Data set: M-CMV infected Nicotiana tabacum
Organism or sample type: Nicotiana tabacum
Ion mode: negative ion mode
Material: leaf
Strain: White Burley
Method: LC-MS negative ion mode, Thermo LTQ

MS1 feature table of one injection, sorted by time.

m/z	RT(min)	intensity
969.6	6.05	4.8e3
797.6	6.05	4.1e3
411.6	6.05	3.3e3
708.9	6.05	3.0e3
724.7	6.05	1.8e3
651.7	6.05	1.5e3
767.8	6.05	1.4e3
267.3	6.05	1.4e3
902.8	6.05	1.4e3
188.2	6.05	1.3e3
525.6	6.05	9.9e2
546.8	6.05	8.7e2
703.6	6.06	5.0e3
505.7	6.06	4.4e3
431.6	6.06	4.0e3
439.7	6.06	3.9e3
507.7	6.06	3.9e3
655.8	6.06	3.0e3
781.5	6.06	2.9e3
692.4	6.06	2.0e3
670.6	6.06	1.9e3
684.8	6.06	1.9e3
879.4	6.06	1.2e3
872.9	6.06	6.8e3
393.4	6.06	6.2e3
172.3	6.06	5.9e3
673.7	6.06	4.0e3
637.6	6.06	3.5e3
298.5	6.06	3.3e3
865.7	6.06	2.9e3
365.5	6.06	2.6e3
690.5	6.06	2.5e3
225.2	6.06	2.1e3
504.5	6.06	2.0e3
815.1	6.06	1.8e3
945.5	6.06	1.8e3
729.0	6.06	1.7e3
368.4	6.06	1.5e3
523.5	6.06	1.4e3
354.6	6.06	1.4e3
156.2	6.06	1.3e3
376.3	6.06	1.3e3
154.2	6.06	1.1e3
961.2	6.06	1.1e3
524.6	6.06	9.5e2
910.5	6.07	6.9e3
731.7	6.07	6.6e3
955.8	6.07	6.0e3
461.6	6.07	4.6e3
635.8	6.07	4.5e3
668.0	6.07	4.3e3
653.7	6.07	3.0e3
397.3	6.07	2.4e3
901.8	6.07	2.2e3
493.6	6.07	2.0e3
555.7	6.07	2.0e3
980.6	6.07	1.8e3
443.5	6.07	1.7e3
478.6	6.07	1.6e3
962.9	6.07	1.5e3
977.4	6.07	1.3e3
769.7	6.07	1.2e3
417.5	6.08	6.1e3
394.3	6.08	2.9e3
429.3	6.08	2.3e3
385.5	6.08	2.1e3
796.7	6.08	2.0e3
250.3	6.08	2.0e3
564.8	6.08	1.7e3
554.6	6.08	1.4e3
920.6	6.08	1.2e3
654.9	6.09	4.3e3
352.1	6.09	3.3e3
399.8	6.09	2.9e3
652.8	6.09	2.8e3
349.6	6.09	2.8e3
424.6	6.09	2.8e3
863.2	6.09	2.2e3
341.4	6.09	2.1e3
426.3	6.09	2.1e3
337.5	6.09	1.8e3
933.7	6.09	1.6e3
300.7	6.09	1.5e3
850.9	6.09	1.3e3
323.4	6.09	1.2e3
415.4	6.09	5.4e3
364.5	6.09	3.9e3
420.7	6.09	3.4e3
810.6	6.09	3.1e3
665.0	6.09	2.9e3
520.7	6.09	2.7e3
681.0	6.09	2.6e3
952.5	6.09	2.5e3
623.8	6.09	2.2e3
698.8	6.09	2.0e3
539.5	6.09	1.5e3
982.8	6.09	1.3e3
709.6	6.10	7.2e3
818.3	6.10	6.7e3
353.5	6.10	4.2e3
